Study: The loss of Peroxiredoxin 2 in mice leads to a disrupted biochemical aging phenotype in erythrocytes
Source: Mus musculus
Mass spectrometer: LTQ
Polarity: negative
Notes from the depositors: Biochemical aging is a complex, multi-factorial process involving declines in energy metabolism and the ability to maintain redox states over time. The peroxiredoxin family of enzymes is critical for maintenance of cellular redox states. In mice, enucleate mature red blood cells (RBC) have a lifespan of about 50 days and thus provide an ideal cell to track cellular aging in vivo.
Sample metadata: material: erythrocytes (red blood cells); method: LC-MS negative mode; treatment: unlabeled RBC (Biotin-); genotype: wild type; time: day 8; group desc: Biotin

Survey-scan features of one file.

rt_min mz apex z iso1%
5.94 362.7 4.3e3 - -
5.94 639.7 3.7e3 - -
5.95 119.1 1.5e4 - -
5.95 208.2 9.1e3 - -
5.95 413.3 8.6e3 - -
5.95 665.8 6.7e3 - -
5.95 291.2 6.6e3 - -
5.95 682.1 6.1e3 - -
5.95 637.4 6.0e3 - -
5.95 235.2 6.0e3 - -
5.95 466.4 4.6e3 - -
5.95 610.2 4.1e3 - -
5.95 706.6 1.3e4 - -
5.95 429.1 8.4e3 - -
5.95 619.8 7.7e3 - -
5.95 258.4 6.6e3 - -
5.95 654.7 6.1e3 - -
5.95 218.3 5.8e3 - -
5.95 606.6 5.6e3 - -
5.95 732.6 5.0e3 - -
5.95 793.5 5.0e3 - -
5.95 457.0 4.8e3 - -
5.95 771.6 3.8e3 - -
5.95 609.0 3.4e3 - -
5.96 621.7 1.5e4 - -
5.96 459.4 1.5e4 - -
5.96 880.0 1.5e4 - -
5.96 127.2 1.3e4 - -
5.96 830.5 9.1e3 - -
5.96 194.3 7.3e3 - -
5.96 710.5 6.9e3 - -
5.96 192.2 5.1e3 - -
5.96 386.9 5.0e3 - -
5.96 393.6 4.7e3 - -
5.96 853.8 4.4e3 - -
5.96 565.8 4.0e3 - -
5.96 821.6 3.7e3 - -
5.96 904.5 3.4e3 - -
5.97 368.4 1.5e4 - -
5.97 664.4 1.0e4 - -
5.97 694.8 9.8e3 - -
5.97 708.9 9.7e3 - -
5.97 595.6 8.2e3 - -
5.97 272.7 7.1e3 - -
5.97 909.2 5.6e3 - -
5.97 700.9 4.4e3 - -
5.97 850.7 4.0e3 - -
5.97 304.4 3.8e3 - -
5.97 698.2 2.2e3 - -
5.98 597.1 1.3e4 - -
5.98 420.4 1.1e4 - -
5.98 431.4 8.0e3 - -
5.98 680.9 7.9e3 - -
5.98 787.5 7.4e3 - -
5.98 652.7 5.5e3 - -
5.98 322.4 5.0e3 - -
5.98 390.5 4.5e3 - -
5.98 432.6 4.3e3 - -
5.98 240.2 3.9e3 - -
5.98 395.5 1.2e4 - -
5.98 749.8 9.2e3 - -
5.98 793.8 8.2e3 - -
5.98 504.9 7.0e3 - -
5.98 700.6 5.8e3 - -
5.98 837.5 4.3e3 - -
5.99 352.6 1.2e4 - -
5.99 286.4 8.2e3 - -
5.99 408.4 6.9e3 - -
5.99 654.0 6.9e3 - -
5.99 682.6 4.7e3 - -
6.00 354.8 1.6e4 - -
6.00 714.5 1.1e4 1 50
6.00 392.4 1.1e4 - -
6.00 464.4 9.2e3 - -
6.00 442.7 7.3e3 - -
6.00 855.7 7.0e3 - -
6.00 721.0 6.5e3 - -
6.00 272.2 6.1e3 - -
6.00 294.2 5.1e3 - -
6.00 687.6 4.8e3 - -
6.00 868.4 4.1e3 - -
6.00 470.0 3.8e3 - -
6.00 659.0 9.4e3 - -
6.00 327.1 8.6e3 - -
6.00 439.4 6.5e3 - -
6.00 639.3 5.7e3 - -
6.00 814.4 5.6e3 - -
6.00 389.1 4.5e3 - -
6.01 540.2 1.5e4 - -
6.01 400.6 1.3e4 - -
6.01 678.8 1.3e4 - -
6.01 506.8 1.2e4 - -
6.01 111.2 1.0e4 - -
6.01 677.7 1.0e4 - -
6.01 193.2 7.3e3 - -
6.01 709.8 6.8e3 - -
6.01 637.8 6.8e3 - -
6.01 344.2 6.8e3 - -
6.01 701.7 6.7e3 - -
6.01 356.5 6.3e3 - -
6.01 668.7 5.2e3 - -
6.01 432.3 4.9e3 - -
6.01 422.4 4.3e3 - -
6.01 822.2 4.2e3 - -
6.01 800.2 2.6e3 - -
6.02 195.2 8.5e3 - -
6.02 680.6 8.5e3 - -
6.02 793.4 8.2e3 - -
6.02 881.1 8.2e3 - -
6.02 207.2 8.0e3 - -
6.02 315.1 6.7e3 - -
6.02 512.3 6.3e3 - -
6.02 637.5 5.2e3 - -
6.02 307.3 4.9e3 - -
6.02 236.2 4.0e3 - -
6.02 903.7 3.7e3 - -
6.02 594.3 3.5e3 - -
6.02 394.5 3.4e3 - -
6.02 531.4 3.2e3 - -
6.02 449.5 3.2e3 - -
6.02 808.5 1.3e4 - -
6.02 870.2 1.2e4 1 87
6.02 716.8 1.2e4 - -
6.02 392.7 1.1e4 - -
6.02 667.2 1.1e4 - -
6.02 363.4 1.0e4 - -
6.02 829.0 9.3e3 - -
6.02 478.2 7.7e3 - -
6.02 676.5 6.5e3 - -
6.02 883.1 5.9e3 - -
6.02 674.7 5.9e3 - -
6.02 412.6 3.3e3 - -
6.03 707.3 1.1e4 - -
6.03 418.4 9.5e3 - -
6.03 776.7 8.5e3 - -
6.03 373.8 7.8e3 - -
6.03 114.2 7.4e3 - -
6.03 457.2 6.6e3 - -
6.03 429.8 5.5e3 - -
6.03 324.7 5.5e3 - -
6.03 609.8 5.4e3 - -
6.03 426.6 3.7e3 - -
6.03 361.4 3.6e3 - -
6.04 692.6 1.5e4 - -
6.04 354.5 1.4e4 - -
6.04 721.9 1.2e4 - -
6.04 443.2 8.4e3 - -
6.04 355.8 8.1e3 - -
6.04 386.8 5.9e3 - -
6.04 223.1 5.8e3 - -
6.04 258.4 4.3e3 - -
6.04 266.3 3.4e3 - -
6.04 234.2 3.3e3 - -
6.04 598.0 2.6e3 - -
6.04 727.3 2.3e3 - -
6.04 659.7 1.7e4 - -
6.04 845.2 1.0e4 - -
6.04 688.9 7.6e3 - -
6.04 247.2 6.2e3 - -
6.04 385.4 5.1e3 - -
6.04 140.2 5.0e3 - -
6.04 349.4 4.0e3 - -
6.05 301.2 1.3e4 - -
6.05 393.4 1.0e4 - -
6.05 709.4 8.8e3 - -
6.05 477.5 7.0e3 - -
6.05 371.4 5.8e3 - -
6.05 592.6 5.7e3 - -
6.05 738.6 4.9e3 - -
6.05 358.0 4.0e3 - -
6.05 890.6 3.9e3 - -
6.05 623.7 2.9e3 - -
6.05 456.1 2.9e3 - -
6.06 278.2 1.6e4 - -
6.06 419.5 1.0e4 - -
6.06 679.2 1.0e4 - -
6.06 844.2 1.0e4 - -
6.06 327.3 8.1e3 - -
6.06 286.6 7.5e3 - -
6.06 370.9 7.5e3 - -
6.06 262.3 7.3e3 - -
6.06 315.4 7.1e3 - -
6.06 411.3 6.5e3 - -
6.06 702.6 5.7e3 - -
6.06 840.1 5.4e3 - -
6.06 478.6 4.9e3 - -
6.06 680.1 1.4e4 - -
6.06 261.3 1.2e4 - -
6.06 264.3 9.7e3 - -
6.06 452.4 7.3e3 - -
6.06 669.5 6.9e3 - -
6.06 602.5 6.2e3 - -
6.06 368.5 5.6e3 - -
6.06 841.7 5.6e3 - -
6.06 275.2 5.1e3 - -
6.06 704.6 3.9e3 - -
6.06 901.1 3.9e3 - -
6.06 495.4 3.6e3 - -
6.06 274.2 3.1e3 - -
6.07 582.2 1.5e4 1 54
6.07 724.6 1.0e4 - -
6.07 849.2 7.7e3 - -
6.07 696.1 6.3e3 - -
6.07 771.7 5.4e3 - -
6.07 682.6 5.4e3 - -
6.07 705.7 5.0e3 - -
6.07 928.7 3.3e3 - -
6.07 462.4 3.2e3 - -
6.07 740.7 2.9e3 - -
6.08 148.1 1.4e4 - -
6.08 582.9 1.1e4 - -
6.08 774.6 9.6e3 - -
6.08 836.5 9.6e3 - -
6.08 731.6 8.7e3 - -
6.08 654.4 7.5e3 - -
6.08 216.2 4.0e3 - -
6.08 378.2 3.8e3 - -
6.08 678.6 1.2e4 - -
6.08 372.4 1.2e4 - -
6.08 506.0 8.7e3 - -
6.08 180.2 8.2e3 - -
6.08 276.5 7.1e3 - -
6.08 310.5 6.6e3 - -
6.08 390.4 6.5e3 - -
6.08 428.5 6.0e3 - -
6.08 110.3 4.8e3 - -
6.08 204.2 3.4e3 - -
6.09 210.2 1.3e4 - -
6.09 182.2 1.2e4 - -
6.09 359.0 1.1e4 - -
6.09 848.2 1.1e4 - -
6.09 842.0 1.1e4 - -
6.09 338.8 9.1e3 - -
6.09 681.5 9.0e3 - -
6.09 811.5 4.8e3 1 69
6.09 441.5 4.7e3 - -
6.09 435.2 3.9e3 - -
6.10 228.1 7.9e3 - -
6.10 708.6 7.5e3 - -
6.10 772.7 7.2e3 - -
6.10 865.8 6.3e3 - -
6.10 324.3 4.3e3 - -
6.10 489.2 4.2e3 - -
6.10 657.0 4.1e3 - -
6.10 304.3 3.8e3 - -
6.10 399.9 1.1e4 - -
6.10 354.0 1.0e4 - -
6.10 437.4 7.8e3 - -
6.10 610.7 7.6e3 - -
6.10 128.2 7.6e3 - -
6.10 857.3 6.8e3 - -
6.10 463.5 5.9e3 - -
6.10 342.3 5.6e3 - -
6.10 433.3 5.1e3 - -
6.10 535.7 5.1e3 - -
6.10 909.0 4.9e3 - -
6.10 537.4 4.9e3 - -
6.10 740.6 3.8e3 - -
6.10 823.4 3.5e3 - -
6.10 864.5 3.2e3 - -
6.11 398.4 1.6e4 - -
6.11 693.2 1.4e4 - -
6.11 676.5 8.7e3 - -
6.11 420.7 7.3e3 - -
6.11 850.3 6.6e3 - -
6.11 265.2 5.7e3 - -
6.11 633.7 5.5e3 - -
6.11 591.8 2.9e3 - -
6.12 763.8 1.6e4 - -
6.12 883.5 1.5e4 - -
6.12 689.6 1.3e4 - -
6.12 636.8 1.3e4 - -
6.12 879.8 1.1e4 - -
6.12 901.7 6.4e3 - -
6.12 363.4 5.4e3 - -
6.12 276.2 5.3e3 - -
6.12 697.7 4.1e3 - -
6.12 540.9 2.3e3 - -
6.13 343.2 1.0e4 - -
6.13 695.5 9.7e3 - -
6.13 710.3 9.0e3 - -
6.13 688.6 7.7e3 - -
6.13 460.5 6.2e3 - -
6.13 682.1 6.2e3 - -
6.13 829.5 5.3e3 - -
6.13 704.2 5.3e3 - -
6.13 903.8 5.2e3 - -
6.13 402.1 4.8e3 - -
6.13 478.4 4.3e3 - -
6.13 606.5 4.1e3 - -
6.13 393.7 3.9e3 - -
6.13 379.4 3.6e3 - -
6.13 919.4 3.5e3 - -
6.13 260.3 3.4e3 - -
6.13 483.4 3.0e3 - -
6.13 593.6 2.6e3 - -
6.13 678.9 1.5e4 - -
6.13 886.3 1.3e4 - -
6.13 862.7 1.1e4 - -
6.13 401.6 8.8e3 - -
6.13 439.4 7.4e3 - -
6.13 259.3 7.2e3 - -
6.13 287.4 4.8e3 - -
6.13 930.8 4.6e3 - -
6.13 246.1 4.5e3 - -
6.13 909.3 2.8e3 - -
6.14 690.5 1.6e4 - -
6.14 661.8 1.4e4 - -
6.14 303.3 9.8e3 - -
6.14 396.5 9.7e3 - -
6.14 802.4 9.4e3 - -
6.14 638.6 9.2e3 - -
6.14 315.4 7.8e3 - -
6.14 382.5 5.7e3 - -
6.14 613.4 4.5e3 - -
6.14 611.2 3.4e3 - -
6.14 449.5 3.4e3 - -
6.14 294.3 3.3e3 - -
6.15 372.7 1.6e4 - -
6.15 694.0 1.1e4 - -
6.15 663.8 9.2e3 - -
6.15 476.6 8.5e3 - -
6.15 456.8 7.0e3 - -
6.15 413.6 6.8e3 - -
6.15 793.6 5.8e3 - -
6.15 323.3 5.8e3 - -
6.15 675.7 4.8e3 - -
6.15 263.3 4.8e3 - -
6.15 268.4 4.7e3 - -
6.15 837.5 4.2e3 - -
6.15 617.0 3.6e3 - -
6.15 275.3 3.4e3 - -
6.15 472.3 3.1e3 - -
6.15 528.7 2.5e3 - -
6.15 280.4 1.2e4 - -
6.15 871.3 9.4e3 1 58
6.15 217.1 6.8e3 - -
6.15 652.7 5.5e3 - -
6.15 882.3 5.2e3 - -
6.15 376.3 4.1e3 - -
6.15 385.4 4.0e3 - -
6.15 738.5 3.6e3 - -
6.15 669.9 3.3e3 - -
6.15 335.5 2.5e3 - -
6.16 526.3 1.6e4 - -
6.16 723.5 1.5e4 - -
6.16 635.7 1.4e4 - -
6.16 352.5 1.3e4 - -
6.16 506.6 1.2e4 1 49
6.16 474.6 1.0e4 - -
6.16 400.2 9.8e3 - -
6.16 706.9 7.7e3 - -
6.16 461.4 6.8e3 - -
6.16 822.4 5.7e3 - -
6.16 673.7 5.4e3 - -
6.16 888.6 4.8e3 - -
6.16 687.2 4.8e3 - -
6.16 711.2 3.4e3 - -
6.16 377.4 3.3e3 - -
6.16 905.8 2.7e3 - -
6.16 398.2 1.5e4 - -
6.16 351.4 9.4e3 - -
6.16 653.9 7.5e3 - -
6.16 708.8 7.3e3 - -
6.16 803.6 6.9e3 - -
6.16 384.5 6.1e3 - -
6.16 386.6 5.6e3 - -
6.16 475.7 5.5e3 - -
6.16 272.4 5.3e3 - -
6.16 610.2 5.2e3 - -
6.16 266.3 4.1e3 - -
6.16 156.2 4.0e3 - -
6.16 308.3 3.8e3 - -
6.16 469.5 2.8e3 - -
6.17 719.6 1.5e4 1 68
6.17 680.9 9.5e3 - -
6.17 375.3 7.4e3 - -
6.17 453.4 6.6e3 - -
6.17 238.2 5.2e3 - -
6.17 639.9 4.7e3 - -
6.17 387.7 4.7e3 - -
6.17 477.5 4.5e3 - -
6.17 389.0 4.4e3 - -
6.17 507.5 4.2e3 - -
6.17 236.3 4.2e3 - -
6.17 479.4 3.6e3 - -
6.18 709.2 1.2e4 - -
6.18 401.0 1.2e4 - -
6.18 668.3 9.7e3 - -
6.18 793.2 9.1e3 - -
6.18 679.7 7.9e3 - -
6.18 395.6 7.4e3 - -
6.18 843.3 6.9e3 - -
6.18 451.4 5.5e3 - -
6.18 222.2 4.8e3 - -
6.18 337.4 4.7e3 - -
6.18 796.6 4.5e3 - -
6.18 424.4 4.3e3 - -
6.18 606.8 4.2e3 - -
6.18 457.6 4.0e3 - -
